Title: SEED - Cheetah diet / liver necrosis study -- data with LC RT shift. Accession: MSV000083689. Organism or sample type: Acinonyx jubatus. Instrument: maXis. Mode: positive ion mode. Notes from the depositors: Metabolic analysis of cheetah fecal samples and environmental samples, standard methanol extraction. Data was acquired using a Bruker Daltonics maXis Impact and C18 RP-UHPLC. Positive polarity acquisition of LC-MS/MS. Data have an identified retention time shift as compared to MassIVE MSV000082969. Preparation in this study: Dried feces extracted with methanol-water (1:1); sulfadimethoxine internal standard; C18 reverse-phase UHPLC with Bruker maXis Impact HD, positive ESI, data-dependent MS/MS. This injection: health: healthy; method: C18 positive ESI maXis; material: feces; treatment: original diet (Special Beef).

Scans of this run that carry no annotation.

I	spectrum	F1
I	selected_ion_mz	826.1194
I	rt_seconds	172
188.070/32
204.086/4
205.097/12
622.029/100
623.029/15

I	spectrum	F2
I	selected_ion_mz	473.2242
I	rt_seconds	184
116.071/13
195.076/60
196.079/7
223.071/100
224.074/13
294.145/11
322.139/9

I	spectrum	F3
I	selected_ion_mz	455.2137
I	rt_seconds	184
116.071/12
195.077/69
196.078/9
213.088/6
223.071/100
224.074/19
294.145/9
322.142/5

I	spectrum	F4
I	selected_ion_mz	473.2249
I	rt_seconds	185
116.071/13
195.077/67
196.079/7
223.072/100
224.075/15
294.145/9
322.140/7

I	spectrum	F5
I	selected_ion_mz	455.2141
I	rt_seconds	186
116.070/12
132.066/5
195.077/70
196.080/6
223.071/100
224.074/12
232.143/5
237.124/5
294.144/7

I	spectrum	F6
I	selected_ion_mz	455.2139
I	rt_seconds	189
116.071/13
195.076/79
196.080/9
223.071/100
224.075/13
294.145/8
322.140/6

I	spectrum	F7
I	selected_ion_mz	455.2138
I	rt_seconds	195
116.070/14
195.076/76
196.079/9
223.071/100
224.075/13
294.145/10
322.140/7

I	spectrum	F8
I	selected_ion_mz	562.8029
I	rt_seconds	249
70.066/13
120.081/5
151.039/11
172.073/9
179.072/6
183.150/9
186.125/8
199.072/4
214.119/10
215.139/100
216.143/16
217.084/5
241.095/9
353.113/5

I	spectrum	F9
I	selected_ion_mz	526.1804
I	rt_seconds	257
369.176/8
387.189/11
405.198/10
423.204/7
485.153/59
486.162/12
487.155/6
503.165/100
504.168/30
505.158/8
521.179/5

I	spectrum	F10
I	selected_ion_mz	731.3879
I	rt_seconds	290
145.050/7
163.062/9
245.153/9
271.060/18
271.170/14
317.223/5
335.238/31
336.241/8
353.248/100
354.252/18
371.262/37
372.264/13
389.268/32
390.273/9

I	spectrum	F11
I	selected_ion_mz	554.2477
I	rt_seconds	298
136.075/2
148.001/1
395.255/2
484.247/1
500.214/4
505.271/1
518.222/4
519.216/2
536.239/17
537.241/5
538.246/2
551.360/3
552.236/2
554.247/100

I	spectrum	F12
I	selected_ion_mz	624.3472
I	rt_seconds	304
477.992/5
540.009/13
622.031/100

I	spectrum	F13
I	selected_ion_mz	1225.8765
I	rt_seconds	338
355.266/58
356.269/15
373.276/100
374.280/26
391.287/7
799.576/8
800.579/4
817.586/27
818.590/15
819.593/4

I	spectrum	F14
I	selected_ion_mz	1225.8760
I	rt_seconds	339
355.265/62
356.268/15
373.276/100
374.279/26
391.286/7
799.576/6
817.586/19
818.590/10

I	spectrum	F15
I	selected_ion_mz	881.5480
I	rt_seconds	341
337.252/5
355.265/100
356.267/24
357.280/49
358.284/12
373.276/70
374.280/13
386.291/18

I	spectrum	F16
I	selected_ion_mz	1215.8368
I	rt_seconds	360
805.534/5
823.543/100
824.546/54
825.549/16

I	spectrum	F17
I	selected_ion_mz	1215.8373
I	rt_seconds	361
821.528/4
823.544/100
824.547/53
825.550/14

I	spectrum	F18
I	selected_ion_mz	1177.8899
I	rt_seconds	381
339.270/7
357.281/100
358.284/31
375.291/21
376.294/6
785.596/19
786.599/10

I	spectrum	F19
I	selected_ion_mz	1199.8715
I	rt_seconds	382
415.284/100
416.288/26
417.291/4
433.295/12
807.578/18
808.581/10

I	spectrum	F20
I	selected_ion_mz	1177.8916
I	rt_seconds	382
339.271/10
357.281/100
358.284/42
359.287/5
375.292/27
376.295/7
767.586/4
785.596/20
786.600/11

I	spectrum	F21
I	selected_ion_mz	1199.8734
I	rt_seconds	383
415.284/100
416.288/26
417.291/4
433.295/12
807.579/16
808.582/9

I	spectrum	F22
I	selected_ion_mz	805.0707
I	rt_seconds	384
357.281/25
358.285/7
413.269/34
414.272/10
415.284/100
416.288/20
433.294/12
608.420/4

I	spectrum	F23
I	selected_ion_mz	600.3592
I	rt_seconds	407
559.333/32
560.336/12
577.343/100
578.346/31
595.355/32
596.359/14

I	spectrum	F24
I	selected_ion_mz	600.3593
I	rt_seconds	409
313.158/4
559.336/24
560.336/7
577.344/100
578.349/29
579.347/12
595.354/32
596.355/6

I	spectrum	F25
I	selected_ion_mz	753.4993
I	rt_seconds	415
753.502/100

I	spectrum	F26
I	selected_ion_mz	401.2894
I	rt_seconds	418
145.102/5
161.132/6
401.289/100

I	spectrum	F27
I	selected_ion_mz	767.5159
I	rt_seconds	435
133.101/2
767.517/100

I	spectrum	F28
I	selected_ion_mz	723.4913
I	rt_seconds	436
319.232/3
323.166/2
359.299/3
381.169/3
433.265/3
723.490/100

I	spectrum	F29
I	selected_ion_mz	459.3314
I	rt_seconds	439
397.241/5
415.250/5
433.262/7
451.277/5
457.330/21
459.331/100

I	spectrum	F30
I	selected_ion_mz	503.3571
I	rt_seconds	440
397.236/4
415.255/9
416.250/4
433.268/19
434.270/6
451.275/10
452.273/7
501.360/5
503.356/100
